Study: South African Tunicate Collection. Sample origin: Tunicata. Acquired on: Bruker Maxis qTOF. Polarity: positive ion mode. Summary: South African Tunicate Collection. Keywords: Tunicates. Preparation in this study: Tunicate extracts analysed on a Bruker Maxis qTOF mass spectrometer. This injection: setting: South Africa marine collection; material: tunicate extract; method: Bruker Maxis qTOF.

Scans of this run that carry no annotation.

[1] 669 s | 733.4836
733.4854 100, 561.3373 27, 731.5420 26, 673.4671 25, 621.3617 23,
184.0737 21, 674.4703 20, 730.5275 19, 146.1231 18, 449.2166 16

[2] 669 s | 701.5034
701.5043 100, 459.3163 20, 589.3802 18, 184.0740 17, 488.3017 16,
641.4625 11, 292.1534 11, 274.1460 10, 302.1362 10, 256.1332 9

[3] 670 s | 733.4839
733.4877 100, 184.0753 46, 673.4712 35, 561.3403 30, 730.5360 19,
674.4708 17, 449.2176 16, 562.3505 12, 621.3658 11, 279.0883 11

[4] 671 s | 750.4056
709.3793 100, 711.3815 51, 710.3847 48, 712.3834 20, 586.5394 16,
282.2797 6, 587.5438 6, 748.6085 4, 694.3616 4, 184.0757 3

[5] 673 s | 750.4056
709.3814 100, 710.3840 42, 711.3826 35, 712.3826 16, 586.5408 5,
713.3857 5, 693.3460 4, 747.5054 3, 184.0744 2, 282.2847 2

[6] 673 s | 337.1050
337.1060 100, 335.3329 54, 335.2425 8, 335.2943 6, 334.2505 6,
212.2006 5, 335.1763 5, 163.1507 4, 209.1857 4, 335.1442 4

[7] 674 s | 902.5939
902.5925 100, 900.5898 34, 899.5999 30, 842.5690 22, 303.1256 15,
349.1285 14, 673.3859 13, 786.5282 13, 305.1379 11, 287.1304 10

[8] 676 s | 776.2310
184.0739 100, 355.0717 30, 356.0734 27, 371.0971 26, 333.1661 16,
429.0931 14, 359.0283 14, 281.0519 13, 299.0576 13, 774.3821 12

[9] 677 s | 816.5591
816.5577 100, 759.5007 45, 323.1098 40, 259.0994 37, 814.5525 36,
305.0995 32, 813.5529 31, 184.0744 27, 647.3851 22, 761.5103 19

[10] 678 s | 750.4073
709.3824 100, 711.3811 44, 710.3849 38, 712.3837 16, 693.3501 3,
713.3861 3, 695.3490 2, 694.3512 2

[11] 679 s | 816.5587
816.5598 100, 813.5608 57, 323.1128 51, 305.1044 47, 814.5565 43,
759.5061 34, 184.0736 34, 756.5387 29, 277.1016 20, 259.1003 18

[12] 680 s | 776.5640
776.5587 100, 184.0736 98, 774.6089 11, 185.0781 8, 348.2896 8,
774.3568 7, 774.5128 7, 333.1686 7, 175.0770 5, 773.3615 5

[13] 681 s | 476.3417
194.0496 100, 476.3422 72, 444.3147 71, 445.3159 20, 148.0597 19,
384.3147 17, 162.0787 14, 195.0546 12, 163.0837 11, 196.0479 11

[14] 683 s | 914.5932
914.5948 100, 854.5721 11, 418.1905 10, 742.4577 10, 659.3752 9,
856.5718 9, 326.1734 9, 802.4781 9, 911.6232 9, 798.4954 8

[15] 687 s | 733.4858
733.4856 100, 279.0870 36, 673.4640 19, 561.3411 14, 261.0759 13,
297.0993 12, 730.5217 11, 674.4659 10, 233.0823 9, 235.0968 9

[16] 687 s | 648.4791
648.4803 100, 286.1425 32, 287.1493 26, 190.1225 26, 245.1207 25,
406.2230 25, 645.4955 23, 347.1781 21, 462.2776 20, 441.2921 19

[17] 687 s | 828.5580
828.5615 100, 374.1596 26, 768.5388 22, 716.4357 13, 825.5672 13,
658.4165 11, 464.3061 10, 302.1771 10, 329.1559 10, 334.1651 9

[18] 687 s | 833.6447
830.5715 100, 833.6460 94, 831.5790 52, 829.5623 19, 334.1606 19,
184.0725 17, 770.5587 17, 830.6793 15, 771.5601 13, 375.1651 11

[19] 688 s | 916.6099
916.6087 100, 914.5941 51, 378.1887 14, 857.6019 13, 360.1774 12,
854.5805 11, 321.1357 11, 400.1689 9, 332.1847 9, 856.5939 8

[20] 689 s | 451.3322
451.3302 100, 225.0701 7, 241.0977 3, 449.3421 3

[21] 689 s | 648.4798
648.4760 100, 122.0971 29, 286.1433 25, 347.1886 22, 322.1647 17,
645.4819 16, 226.1231 15, 378.2213 15, 297.1000 15, 441.2893 14

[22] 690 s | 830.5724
828.5555 100, 830.5739 91, 334.1652 18, 770.5491 16, 768.5319 16,
716.4315 13, 769.5407 10, 374.1584 10, 771.5429 10, 316.1543 10

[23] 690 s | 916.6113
916.6080 100, 914.5948 46, 332.1863 18, 360.1811 14, 378.1884 14,
912.6255 14, 321.1320 13, 856.5840 11, 268.1673 11, 314.1750 10

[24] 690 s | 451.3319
451.3291 100, 449.2899 4, 181.0735 4, 413.2610 3, 196.1096 3,
289.1931 3, 449.3572 3, 187.0294 3, 381.2930 3, 253.0970 2

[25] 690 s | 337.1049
337.1051 100, 337.1985 18, 336.3228 14, 337.2541 7

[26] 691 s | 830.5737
830.5724 100, 828.5576 69, 295.1176 20, 277.1074 16, 334.1653 16,
770.5522 13, 768.5397 12, 656.4155 11, 288.1610 11, 352.1782 8

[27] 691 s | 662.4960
662.4956 100, 550.3760 28, 420.3093 25, 448.2879 22, 438.2497 19,
551.3759 12, 330.3188 8, 417.2255 8, 333.2904 8, 502.8860 8

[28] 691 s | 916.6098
916.6108 100, 914.6022 32, 856.5840 19, 321.1354 17, 360.1783 15,
378.1871 14, 913.6272 14, 332.1851 13, 912.6495 12, 857.5922 12

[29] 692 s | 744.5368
744.5358 100, 709.3801 75, 742.5211 43, 632.4130 25, 630.3948 23,
184.0741 12, 518.2751 11, 262.2495 11, 251.0929 10, 633.4146 10

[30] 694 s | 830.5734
830.5737 100, 828.5568 22, 770.5468 19, 334.1652 15, 771.5539 11,
288.1583 10, 295.1170 8, 658.4224 8, 306.1707 7, 242.1556 6
